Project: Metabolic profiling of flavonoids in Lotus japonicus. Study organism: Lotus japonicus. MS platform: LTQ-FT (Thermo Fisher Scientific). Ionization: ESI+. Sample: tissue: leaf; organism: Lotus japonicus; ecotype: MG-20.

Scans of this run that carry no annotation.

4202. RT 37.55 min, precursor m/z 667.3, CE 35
452.2 4
510.1 100
511.1 25
631.0 23
632.0 7
635.2 24
636.2 9
649.2 8

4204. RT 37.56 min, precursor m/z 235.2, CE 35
85.9 100
86.9 7

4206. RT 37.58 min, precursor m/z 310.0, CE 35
176.9 20
179.9 4
201.9 13
203.9 22
208.0 5
209.0 11
210.0 4
244.0 32
245.0 18
246.0 71
246.9 16
266.9 8
267.8 58
268.8 6
280.9 12
281.9 100
282.9 11

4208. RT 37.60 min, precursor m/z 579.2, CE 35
287.0 12
432.9 100
433.9 13

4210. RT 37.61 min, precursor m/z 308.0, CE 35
174.9 9
176.9 17
201.9 43
202.8 4
207.9 10
208.2 5
209.0 12
244.0 92
245.0 28
245.9 6
246.1 4
265.9 64
266.9 7
280.0 100
281.0 14
281.9 4

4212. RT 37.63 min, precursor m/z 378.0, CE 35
307.9 4
308.9 15
309.9 100
310.9 12

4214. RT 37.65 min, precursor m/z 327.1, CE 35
176.9 100

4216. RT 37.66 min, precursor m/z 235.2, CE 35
85.9 100
86.9 6

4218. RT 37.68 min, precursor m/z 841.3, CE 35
287.0 100
432.9 98
594.9 5

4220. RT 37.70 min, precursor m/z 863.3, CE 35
431.1 17
717.2 100
718.1 26
719.1 9

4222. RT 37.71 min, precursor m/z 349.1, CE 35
154.9 38
173.0 94
174.0 6
176.9 8
198.9 100
199.9 9
217.0 12
303.1 16
304.1 5
331.0 69
332.0 11

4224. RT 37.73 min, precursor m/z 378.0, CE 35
308.9 13
309.9 100
310.9 12

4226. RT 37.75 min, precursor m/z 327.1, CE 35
176.9 100

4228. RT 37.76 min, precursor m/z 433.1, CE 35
287.0 100
288.0 13

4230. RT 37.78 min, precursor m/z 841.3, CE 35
287.0 100
433.0 97

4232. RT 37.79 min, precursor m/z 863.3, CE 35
431.1 19
717.1 100
718.1 33
719.1 7

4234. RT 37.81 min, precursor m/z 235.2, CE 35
86.0 100
87.0 5

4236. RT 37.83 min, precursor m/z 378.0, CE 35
309.0 12
309.9 100
310.9 11

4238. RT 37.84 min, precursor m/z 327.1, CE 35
177.0 100

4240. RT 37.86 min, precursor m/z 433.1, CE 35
287.0 100
288.0 14

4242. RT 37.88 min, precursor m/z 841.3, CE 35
287.0 100
432.9 96

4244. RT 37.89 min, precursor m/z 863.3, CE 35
431.2 26
432.2 5
717.1 100
718.1 34
719.1 8

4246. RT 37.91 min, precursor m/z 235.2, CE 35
85.9 100
87.0 4

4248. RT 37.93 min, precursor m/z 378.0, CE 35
308.9 16
309.9 100
310.9 13

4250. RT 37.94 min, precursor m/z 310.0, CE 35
176.9 24
201.8 11
202.0 10
204.0 25
207.9 7
209.0 10
210.0 10
243.9 28
245.0 22
245.9 58
246.9 17
266.7 6
266.9 6
267.9 53
268.9 9
281.0 15
281.9 100
282.9 8

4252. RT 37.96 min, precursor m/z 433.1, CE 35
287.0 100
288.0 15

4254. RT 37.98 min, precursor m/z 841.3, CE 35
287.0 100
432.9 89

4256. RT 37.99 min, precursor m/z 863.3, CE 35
431.1 28
432.0 5
432.2 5
717.1 100
718.1 36
719.1 10

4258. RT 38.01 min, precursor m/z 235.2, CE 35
86.0 100
87.0 8

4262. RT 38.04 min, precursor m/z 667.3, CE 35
452.1 7
510.1 100
511.1 29
617.1 6
631.1 36
632.0 10
632.2 9
635.1 58
636.1 24
648.9 4
649.2 5
650.0 6

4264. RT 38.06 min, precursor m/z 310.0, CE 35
174.9 7
176.9 22
201.9 12
203.9 25
208.0 7
209.0 9
210.0 7
244.0 39
245.0 24
246.0 71
246.9 20
266.8 9
267.1 7
267.8 76
268.8 8
280.9 15
281.9 100
282.9 16

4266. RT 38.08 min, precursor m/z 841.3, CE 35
287.0 100
432.9 78
767.1 5

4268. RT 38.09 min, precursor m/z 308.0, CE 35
174.9 15
176.9 13
180.1 6
201.9 30
207.8 6
208.1 5
208.9 9
243.9 76
245.0 24
245.9 4
246.1 5
265.8 55
266.8 7
280.0 100
281.0 11

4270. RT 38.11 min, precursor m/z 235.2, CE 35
85.9 100
87.0 5

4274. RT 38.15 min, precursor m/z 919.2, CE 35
286.9 13
570.1 9
617.1 9
624.9 100
682.8 11
706.8 12
773.1 18
786.9 33
830.0 8
861.3 15
873.0 9
875.3 12
884.1 13
898.9 13
900.4 13
901.3 17
901.9 9
902.3 10

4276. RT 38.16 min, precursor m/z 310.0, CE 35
175.0 6
177.0 20
201.9 12
202.9 6
203.9 22
208.0 7
209.0 9
210.0 5
244.0 33
245.0 23
246.0 64
247.0 16
266.9 8
267.9 58
268.9 6
280.9 12
281.9 100
282.9 11

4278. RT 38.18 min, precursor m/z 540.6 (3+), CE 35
491.2 19
497.6 5
497.7 6
509.4 12
509.9 8
525.3 7
525.7 5
525.9 5
526.1 5
582.7 4
679.7 4
680.2 4
736.3 100
736.7 89
737.2 27
737.8 6

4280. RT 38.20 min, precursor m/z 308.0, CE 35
174.9 12
177.0 12
179.9 6
201.8 34
208.0 10
209.0 11
215.9 5
222.8 4
237.8 6
243.9 96
245.0 28
265.9 72
266.8 9
279.9 100
280.9 12

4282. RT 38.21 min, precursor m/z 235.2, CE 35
86.0 100
87.0 5

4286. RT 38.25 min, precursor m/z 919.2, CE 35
339.0 9
422.9 9
624.8 100
661.6 13
709.6 14
786.7 37
843.9 8
862.7 10
871.9 9
875.1 11
881.8 10
883.2 8
885.8 10
892.9 10
901.0 13
901.2 11
902.1 8
907.9 14

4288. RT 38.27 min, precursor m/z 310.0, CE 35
175.0 6
176.9 24
201.9 12
203.9 19
208.0 8
209.0 13
211.0 6
239.9 7
244.0 35
245.0 23
246.0 71
246.9 16
266.8 7
267.9 68
268.9 8
280.9 15
281.9 100
282.9 14

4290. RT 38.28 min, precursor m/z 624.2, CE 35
213.0 7
230.9 28
287.0 8
329.0 37
347.0 100
347.9 13
456.9 16
472.7 7
473.0 9
569.8 7
570.3 27
570.6 23
571.2 8
571.6 7
588.7 84
589.7 16
606.5 7
606.8 7

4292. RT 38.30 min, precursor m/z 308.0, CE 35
174.9 16
177.0 10
179.9 8
201.8 32
208.0 10
209.0 16
237.9 6
243.9 85
244.9 23
265.8 74
266.8 7
279.9 100
280.9 15

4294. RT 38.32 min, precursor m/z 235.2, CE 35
86.0 100
87.0 6

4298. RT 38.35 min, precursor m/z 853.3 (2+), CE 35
287.0 100
432.7 37
433.0 69
660.9 42
676.9 38
678.7 74
706.1 36
807.1 37
821.1 59
832.1 54
833.1 39
841.5 36
881.2 51
913.2 46
926.4 59
946.9 37
972.8 40
1035.4 53

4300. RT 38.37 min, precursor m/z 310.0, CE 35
177.0 21
201.9 11
203.9 20
208.0 6
209.0 9
211.0 6
217.9 5
244.0 26
245.0 18
246.0 67
246.9 13
266.9 8
267.8 55
268.8 5
269.0 5
281.0 15
282.0 100
283.0 9

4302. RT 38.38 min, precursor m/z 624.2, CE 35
213.0 10
231.0 19
328.9 26
346.9 100
347.9 8
437.9 7
454.9 8
456.8 10
457.1 11
472.7 7
473.0 7
570.0 14
570.5 28
588.7 87
589.7 18
606.4 9
606.9 8
607.2 7

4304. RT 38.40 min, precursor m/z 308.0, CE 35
174.9 11
176.9 15
180.0 5
201.9 30
208.0 8
209.0 18
210.0 4
222.9 5
243.9 100
245.0 27
245.7 5
245.9 4
265.8 59
266.7 5
266.9 6
279.9 84
280.9 12

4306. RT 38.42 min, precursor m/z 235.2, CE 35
86.0 100
87.0 6

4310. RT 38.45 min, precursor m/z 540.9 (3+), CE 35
491.1 11
491.4 11
491.7 6
497.6 5
509.7 9
525.5 8
526.1 6
679.7 5
736.3 100
736.7 67
737.2 31
737.8 8

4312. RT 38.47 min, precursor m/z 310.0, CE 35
175.0 6
176.9 18
201.9 12
203.9 24
208.0 8
209.0 11
244.0 32
245.0 20
245.9 63
247.0 18
253.0 6
266.8 7
267.8 57
268.9 5
280.9 11
281.1 9
281.9 100
283.0 8

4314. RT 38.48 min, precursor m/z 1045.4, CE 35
534.2 26
633.0 24
675.1 47
676.1 26
706.9 20
707.2 23
710.2 22
741.9 19
742.2 26
837.1 15
851.0 100
851.2 94
852.0 35
852.2 34
869.1 27
883.1 20
1013.1 52
1014.1 22

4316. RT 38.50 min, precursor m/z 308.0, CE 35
174.8 10
176.9 10
180.0 5
201.9 31
207.9 5
208.9 12
244.0 76
245.0 22
265.8 58
266.9 7
279.9 100
281.0 13

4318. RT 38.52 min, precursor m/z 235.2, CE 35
86.0 100
87.0 7

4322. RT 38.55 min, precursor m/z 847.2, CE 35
794.9 26
805.9 32
806.3 43
807.9 42
808.6 36
828.1 37
828.3 32
830.5 40
832.7 90
833.1 100
833.8 43

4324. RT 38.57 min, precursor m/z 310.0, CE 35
174.9 5
176.9 22
201.9 11
202.9 5
204.0 25
207.9 6
208.9 12
210.0 8
243.9 36
245.0 20
246.0 67
247.0 15
266.9 6
267.8 63
268.8 11
281.0 16
281.9 100
283.0 14

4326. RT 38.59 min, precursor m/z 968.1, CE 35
648.4 35
679.3 35
683.7 34
738.8 45
739.1 41
852.5 41
861.8 34
882.2 49
886.6 33
898.4 53
920.6 75
920.8 59
928.8 100
929.1 81
929.6 53
951.6 53
952.2 33
952.6 62

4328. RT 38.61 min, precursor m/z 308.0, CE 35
174.9 18
177.0 10
201.9 38
207.8 4
208.0 6
209.0 11
243.9 95
245.0 27
246.0 6
265.8 64
266.8 8
279.9 100
280.9 15

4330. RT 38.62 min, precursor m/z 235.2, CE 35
85.9 100
86.9 5

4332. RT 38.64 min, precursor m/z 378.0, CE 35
307.9 5
308.9 12
309.9 100
310.9 13

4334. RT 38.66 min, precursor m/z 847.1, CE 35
792.8 31
795.7 43
805.9 28
808.5 35
822.2 63
828.3 30
828.7 29
829.7 27
830.6 30
832.6 65
832.8 49
833.1 100
833.4 53
834.0 41

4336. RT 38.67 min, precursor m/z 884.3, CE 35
271.9 36
287.0 38
289.7 13
289.9 12
433.0 37
451.9 100
594.7 14
737.7 7
737.9 6
841.9 7
842.4 6
846.9 7
851.9 9
863.7 7
863.9 14
864.3 8
865.2 7
866.2 6

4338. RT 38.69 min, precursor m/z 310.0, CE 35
174.9 4
176.9 15
201.9 12
202.9 5
203.9 21
208.0 5
209.0 8
244.0 32
245.0 18
246.0 62
246.9 19
266.9 11
267.8 53
268.9 9
279.1 5
281.0 13
281.9 100
282.9 10

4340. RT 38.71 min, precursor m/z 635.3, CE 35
211.0 33
397.1 4
423.0 13
440.3 4
440.5 6
440.8 9
458.8 100
616.1 5
617.1 8

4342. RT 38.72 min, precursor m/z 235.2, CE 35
86.0 100
87.0 5

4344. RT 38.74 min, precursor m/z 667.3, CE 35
452.1 14
478.0 12
496.0 8
510.1 81
511.1 24
591.1 4
599.1 4
617.1 8
630.8 4
631.1 7
635.1 100
636.1 33
649.0 4

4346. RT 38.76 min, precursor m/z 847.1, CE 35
636.4 30
774.3 24
821.8 23
822.0 27
828.5 33
830.4 26
830.7 51
830.9 59
832.8 100
833.1 73
833.4 25
833.9 52
834.6 21

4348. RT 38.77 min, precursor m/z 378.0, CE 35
309.0 13
309.9 100
310.9 12

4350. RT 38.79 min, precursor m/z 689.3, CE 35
657.1 100
658.1 39

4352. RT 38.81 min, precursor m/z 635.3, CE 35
211.0 32
354.8 12
401.0 17
401.3 16
452.1 46
453.1 31
458.9 100
478.1 12
492.9 18
493.6 64
494.6 15
495.0 15
495.3 9
495.6 10
496.0 15
600.2 9
617.0 24
618.1 28

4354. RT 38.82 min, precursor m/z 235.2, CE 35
86.0 100
87.0 5

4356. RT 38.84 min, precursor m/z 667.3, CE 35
337.1 5
452.1 14
478.0 12
495.9 10
510.0 69
511.0 17
617.0 6
630.9 6
631.2 4
635.2 100
636.1 36
649.1 5

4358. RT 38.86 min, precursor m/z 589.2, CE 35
279.0 5
311.1 41
323.0 40
325.1 7
335.1 10
340.9 4
347.0 6
347.2 7
352.9 4
365.0 7
401.1 10
416.8 5
419.0 6
505.1 12
523.0 25
541.0 22
559.0 100
560.0 8

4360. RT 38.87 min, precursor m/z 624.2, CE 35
311.1 13
323.0 7
323.2 8
325.1 5
360.9 5
506.6 7
506.9 9
522.9 12
523.1 12
541.1 22
542.1 4
559.0 80
560.0 15
587.8 4
588.9 100
589.8 14
